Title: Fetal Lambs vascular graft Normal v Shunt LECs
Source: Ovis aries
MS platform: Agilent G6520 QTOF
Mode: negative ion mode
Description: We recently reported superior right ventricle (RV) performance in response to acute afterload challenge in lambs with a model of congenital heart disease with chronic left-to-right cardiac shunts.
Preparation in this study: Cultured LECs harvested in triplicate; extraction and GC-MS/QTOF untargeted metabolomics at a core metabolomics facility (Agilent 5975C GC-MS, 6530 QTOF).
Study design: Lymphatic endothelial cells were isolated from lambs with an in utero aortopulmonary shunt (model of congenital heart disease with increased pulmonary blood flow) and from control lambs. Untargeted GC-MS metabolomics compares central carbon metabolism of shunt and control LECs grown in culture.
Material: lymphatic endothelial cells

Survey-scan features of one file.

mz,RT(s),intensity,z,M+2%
388.813,781,8.5e2,-,-
398.815,781,8.3e2,-,-
325.188,784,8.9e2,-,-
882.998,784,8.5e2,-,-
766.010,785,1.1e3,-,-
201.022,786,1.3e3,-,-
412.820,786,1.1e3,-,-
252.903,786,1.1e3,-,-
408.838,787,1.1e3,-,-
284.267,788,1.1e3,-,-
420.847,788,8.9e2,-,-
194.904,789,1.2e3,-,-
311.168,789,9.7e2,-,-
433.297,791,1.5e3,-,-
1010.022,791,8.6e2,-,-
262.931,792,8.6e2,-,-
194.933,792,8.3e2,-,-
424.839,793,9.6e2,-,-
247.050,793,8.1e2,-,-
61.989,794,8.6e2,-,-
235.182,794,8.1e2,-,-
194.936,795,1.1e3,-,-
256.896,795,9.2e2,-,-
292.890,797,1.0e3,-,-
199.169,798,1.4e3,-,-
968.994,798,9.4e2,-,-
254.900,799,1.6e3,-,-
176.993,799,1.2e3,-,-
249.981,799,8.3e2,-,-
256.900,800,1.1e3,-,-
194.986,801,8.8e2,-,-
265.151,802,9.9e2,-,-
155.946,802,9.5e2,-,-
241.215,802,8.0e2,-,-
969.009,804,8.4e2,-,-
256.238,805,1.2e3,-,-
138.941,805,1.1e3,-,-
265.147,805,9.3e2,-,-
978.975,807,8.9e2,-,-
394.844,810,9.2e2,-,-
194.904,811,1.6e3,-,-
420.849,811,9.2e2,-,-
135.970,812,8.6e2,-,-
155.947,812,8.1e2,-,-
412.828,813,9.9e2,-,-
174.957,814,1.2e3,-,-
256.897,814,1.1e3,-,-
684.085,816,1.3e3,1,-
410.826,816,1.1e3,-,-
398.811,817,8.2e2,-,-
280.237,817,8.0e2,-,-
578.008,818,9.4e2,-,-
402.794,818,9.1e2,-,-
396.218,818,8.1e2,-,-
156.946,819,9.6e2,-,-
581.367,820,9.7e2,-,-
227.201,823,1.5e3,-,-
194.908,825,1.5e3,-,-
422.844,826,1.1e3,-,-
233.044,826,9.7e2,-,-
1031.982,829,1.3e3,-,-
396.839,829,1.1e3,-,-
352.850,831,8.4e2,-,-
243.967,831,8.1e2,-,-
416.268,833,8.7e2,-,-
412.817,834,1.0e3,-,-
262.931,834,9.0e2,-,-
176.043,835,1.2e3,-,-
424.837,836,1.1e3,-,-
138.939,837,1.1e3,-,-
174.955,838,1.4e3,-,-
410.832,838,1.0e3,-,-
272.882,840,8.7e2,-,-
168.834,841,8.6e2,-,-
412.827,842,8.7e2,-,-
201.027,843,1.2e3,-,-
252.902,843,1.1e3,-,-
204.911,844,8.5e2,-,-
178.977,845,1.6e3,-,-
241.216,846,9.1e2,-,-
256.236,847,1.4e3,-,-
311.166,847,8.9e2,-,-
420.853,848,8.1e2,-,-
173.957,849,1.5e3,-,-
185.152,849,8.4e2,-,-
202.987,849,8.1e2,-,-
422.841,850,1.1e3,-,-
284.264,851,8.1e2,-,-
176.044,852,1.5e3,-,-
194.986,852,9.3e2,-,-
116.957,853,1.0e3,-,-
325.183,853,8.8e2,-,-
156.949,854,1.1e3,-,-
252.904,855,9.4e2,-,-
265.150,856,1.2e3,-,-
352.853,856,8.7e2,-,-
233.042,856,8.6e2,-,-
116.930,858,8.5e2,-,-
176.992,859,8.6e2,-,-
233.045,859,8.4e2,-,-
414.810,860,9.3e2,-,-
194.983,862,8.0e2,-,-
310.902,863,8.9e2,-,-
807.989,864,1.3e3,-,-
156.946,864,8.8e2,-,-
174.955,866,1.1e3,-,-
414.816,866,1.0e3,-,-
116.960,867,9.4e2,-,-
412.831,867,8.9e2,-,-
252.904,868,1.0e3,-,-
165.011,868,8.7e2,-,-
201.025,869,1.4e3,-,-
180.861,869,9.9e2,-,-
969.003,870,9.0e2,-,-
116.957,870,9.0e2,-,-
116.927,870,8.2e2,-,-
410.841,871,1.0e3,-,-
199.170,873,1.4e3,-,-
201.112,873,8.5e2,-,-
706.994,874,1.6e3,-,-
227.202,874,1.1e3,-,-
300.991,875,8.5e2,-,-
233.923,880,1.0e3,-,-
194.984,880,9.2e2,-,-
256.899,880,8.5e2,-,-
241.216,880,8.4e2,-,-
310.898,882,1.1e3,-,-
408.846,882,8.8e2,-,-
394.844,884,8.5e2,-,-
407.278,885,9.8e2,-,-
978.976,886,8.0e2,-,-
300.994,887,8.3e2,-,-
311.169,887,8.3e2,-,-
116.956,887,8.1e2,-,-
311.166,888,9.3e2,-,-
416.266,888,8.9e2,-,-
420.850,889,8.1e2,-,-
286.912,890,1.5e3,-,-
414.817,890,8.6e2,-,-
134.876,890,8.4e2,-,-
410.843,892,8.6e2,-,-
177.038,893,8.2e2,-,-
178.977,894,1.3e3,-,-
352.855,896,9.4e2,-,-
325.187,896,8.5e2,-,-
282.252,899,1.3e3,-,-
170.832,899,1.1e3,-,-
410.837,899,9.8e2,-,-
234.921,899,9.2e2,-,-
233.922,900,1.0e3,-,-
208.934,901,1.2e3,-,-
978.976,902,8.1e2,-,-
173.957,903,1.3e3,-,-
256.896,903,1.2e3,-,-
352.860,903,8.6e2,-,-
233.043,903,8.5e2,-,-
116.960,903,8.2e2,-,-
165.014,904,1.3e3,-,-
236.005,904,8.3e2,-,-
310.900,905,1.1e3,-,-
174.958,906,1.1e3,-,-
412.826,907,1.1e3,-,-
325.184,907,9.2e2,-,-
380.971,907,8.1e2,-,-
256.236,908,1.2e3,-,-
311.168,908,9.5e2,-,-
227.201,909,1.6e3,-,-
350.854,909,8.5e2,-,-
410.843,911,9.6e2,-,-
438.959,912,8.9e2,-,-
170.835,912,8.7e2,-,-
412.822,913,1.1e3,-,-
138.869,913,1.1e3,-,-
408.853,913,9.7e2,-,-
241.217,914,8.2e2,-,-
129.091,915,8.0e2,-,-
396.216,916,1.0e3,-,-
155.947,916,9.6e2,-,-
252.904,917,1.3e3,-,-
235.180,917,1.1e3,-,-
414.820,919,1.0e3,-,-
396.853,920,1.3e3,-,-
256.237,920,1.2e3,-,-
135.972,920,8.7e2,-,-
264.927,921,8.5e2,-,-
352.854,922,1.2e3,-,-
350.859,922,1.0e3,-,-
178.864,922,8.7e2,-,-
233.922,922,8.3e2,-,-
388.965,923,8.9e2,-,-
174.958,924,9.7e2,-,-
243.971,924,9.0e2,-,-
273.884,924,8.9e2,-,-
474.841,925,1.1e3,-,-
410.847,925,1.1e3,-,-
424.841,925,1.0e3,-,-
300.996,925,8.3e2,-,-
116.929,927,1.2e3,-,-
581.366,927,1.0e3,-,-
116.957,927,9.4e2,-,-
195.905,928,1.2e3,-,-
227.202,930,1.2e3,-,-
408.857,930,1.1e3,-,-
265.149,931,1.6e3,-,-
422.845,931,1.0e3,-,-
258.919,933,1.6e3,-,-
252.901,933,9.6e2,-,-
156.945,933,9.1e2,-,-
426.834,933,9.0e2,-,-
325.182,934,1.1e3,-,-
438.851,934,9.9e2,-,-
138.870,934,9.0e2,-,-
352.854,936,1.0e3,-,-
256.900,937,9.2e2,-,-
234.924,937,8.4e2,-,-
252.902,938,1.1e3,-,-
196.900,938,9.8e2,-,-
310.903,938,9.3e2,-,-
396.217,938,8.7e2,-,-
274.880,938,8.2e2,-,-
311.169,939,1.1e3,-,-
172.830,939,1.0e3,-,-
325.175,940,1.3e3,1,-
176.896,940,1.2e3,-,-
412.828,941,1.2e3,-,-
336.896,941,1.1e3,-,-
780.027,943,1.2e3,-,-
300.990,943,9.3e2,-,-
116.960,944,1.2e3,-,-
424.838,944,1.1e3,-,-
209.008,944,1.1e3,-,-
194.983,944,8.3e2,-,-
396.857,945,1.2e3,-,-
352.852,945,1.1e3,-,-
410.849,945,9.1e2,-,-
176.991,945,8.9e2,-,-
223.027,946,1.1e3,-,-
325.182,946,1.0e3,-,-
227.201,946,1.0e3,-,-
116.025,947,1.1e3,-,-
130.995,947,8.4e2,-,-
201.024,948,1.2e3,-,-
225.018,948,1.0e3,-,-
238.978,948,8.7e2,-,-
201.112,948,8.5e2,-,-
152.987,949,1.2e3,-,-
265.148,949,1.1e3,-,-
152.985,950,1.5e3,-,-
211.043,951,1.3e3,-,-
174.956,952,9.8e2,-,-
130.992,952,8.6e2,-,-
276.947,954,9.0e2,-,-
138.999,955,9.9e2,-,-
416.266,955,8.3e2,-,-
258.921,956,1.6e3,-,-
235.997,957,1.1e3,-,-
192.885,957,9.6e2,-,-
396.219,957,9.4e2,-,-
138.019,957,8.1e2,-,-
134.875,959,1.1e3,-,-
173.957,960,1.1e3,-,-
176.991,960,1.0e3,-,-
305.217,960,9.1e2,-,-
406.858,960,8.3e2,-,-
542.066,961,1.1e3,-,-
284.267,961,9.0e2,-,-
198.955,962,9.0e2,-,-
396.851,963,1.1e3,-,-
1031.014,963,8.9e2,-,-
408.857,966,1.3e3,-,-
404.938,967,1.0e3,-,-
311.168,967,9.4e2,-,-
212.964,968,1.3e3,-,-
225.009,969,1.3e3,-,-
401.019,969,1.1e3,-,-
270.967,969,1.1e3,-,-
328.960,969,9.3e2,-,-
498.971,969,8.8e2,-,-
262.932,970,8.4e2,-,-
437.054,971,1.4e3,-,-
227.200,971,1.3e3,-,-
495.057,971,1.2e3,-,-
269.011,971,1.1e3,-,-
284.270,971,8.2e2,-,-
193.984,972,1.4e3,-,-
256.899,972,1.1e3,-,-
287.023,972,8.9e2,-,-
243.968,972,8.1e2,-,-
365.007,973,1.4e3,-,-
553.071,973,1.1e3,-,-
391.569,974,1.6e3,2,-
424.838,974,1.0e3,-,-
525.074,975,1.1e3,-,-
555.075,975,1.1e3,-,-
300.991,975,9.6e2,-,-
216.913,976,1.5e3,-,-
422.971,976,9.0e2,-,-
362.005,976,8.9e2,-,-
176.928,976,8.3e2,-,-
203.008,977,1.2e3,-,-
1031.981,978,1.3e3,-,-
256.895,978,9.8e2,-,-
969.003,978,8.7e2,-,-
434.870,978,8.6e2,-,-
414.813,979,9.3e2,-,-
330.891,980,1.6e3,-,-
408.864,980,1.2e3,-,-
173.956,981,8.9e2,-,-
258.918,982,1.6e3,-,-
444.903,982,1.3e3,-,-
287.954,982,1.2e3,-,-
280.236,982,8.6e2,-,-
276.945,982,8.4e2,-,-
422.842,984,1.1e3,-,-
227.202,984,1.1e3,-,-
180.862,984,9.8e2,-,-
138.869,984,8.4e2,-,-
305.220,984,8.4e2,-,-
225.010,985,1.5e3,-,-
256.900,985,1.1e3,-,-
196.878,987,1.0e3,-,-
292.891,987,9.9e2,-,-
396.854,987,9.6e2,-,-
116.961,988,1.1e3,-,-
396.217,988,9.6e2,-,-
192.884,991,1.0e3,-,-
134.875,991,9.1e2,-,-
227.200,992,1.1e3,-,-
129.091,993,8.7e2,-,-
222.025,994,8.0e2,-,-
361.073,995,1.1e3,-,-
473.266,995,8.4e2,-,-
243.967,995,8.4e2,-,-
325.185,995,8.0e2,-,-
78.044,996,9.7e2,-,-
353.027,998,1.1e3,-,-
194.878,999,9.6e2,-,-
143.012,1000,1.1e3,-,-
291.199,1000,8.2e2,-,-
412.836,1002,9.8e2,-,-
414.819,1002,8.7e2,-,-
209.008,1003,8.3e2,-,-
192.881,1004,1.3e3,-,-
410.846,1004,1.2e3,-,-
416.266,1006,9.2e2,-,-
227.202,1007,1.1e3,-,-
305.219,1007,8.2e2,-,-
256.237,1008,1.2e3,-,-
136.872,1008,1.2e3,-,-
194.938,1009,1.1e3,-,-
426.835,1009,8.2e2,-,-
241.216,1009,8.1e2,-,-
196.877,1010,1.1e3,-,-
410.843,1011,8.7e2,-,-
412.833,1013,1.0e3,-,-
408.861,1015,1.1e3,-,-
956.974,1017,1.6e3,-,-
416.266,1017,8.4e2,-,-
138.940,1018,8.3e2,-,-
291.196,1018,8.0e2,-,-
414.831,1019,8.9e2,-,-
447.272,1019,8.1e2,-,-
227.201,1020,1.2e3,-,-
209.008,1020,8.3e2,-,-
473.260,1020,8.0e2,-,-
276.946,1021,1.0e3,-,-
201.025,1022,1.4e3,-,-
174.955,1022,1.0e3,-,-
325.184,1023,8.5e2,-,-
216.924,1025,9.6e2,-,-
265.147,1025,9.4e2,-,-
305.220,1025,8.6e2,-,-
129.091,1025,8.2e2,-,-
258.917,1026,1.6e3,-,-
171.136,1026,1.3e3,-,-
280.236,1027,8.1e2,-,-
121.129,1028,1.1e3,-,-
209.005,1028,8.0e2,-,-
176.986,1030,8.4e2,-,-
141.016,1031,1.5e3,-,-
265.149,1031,1.1e3,-,-
436.859,1032,1.0e3,-,-
352.851,1032,9.4e2,-,-
165.135,1032,9.1e2,-,-
498.874,1032,8.4e2,-,-
396.214,1032,8.0e2,-,-
302.986,1033,8.2e2,-,-
410.851,1034,1.2e3,-,-
192.882,1034,1.1e3,-,-
196.878,1034,9.3e2,-,-
254.901,1035,1.6e3,-,-
416.269,1035,9.5e2,-,-
310.902,1038,9.3e2,-,-
390.248,1039,8.1e2,-,-
352.855,1041,9.5e2,-,-
291.200,1041,9.1e2,-,-
407.279,1042,8.8e2,-,-
116.928,1043,9.2e2,-,-
156.946,1044,8.4e2,-,-
350.855,1045,1.1e3,-,-
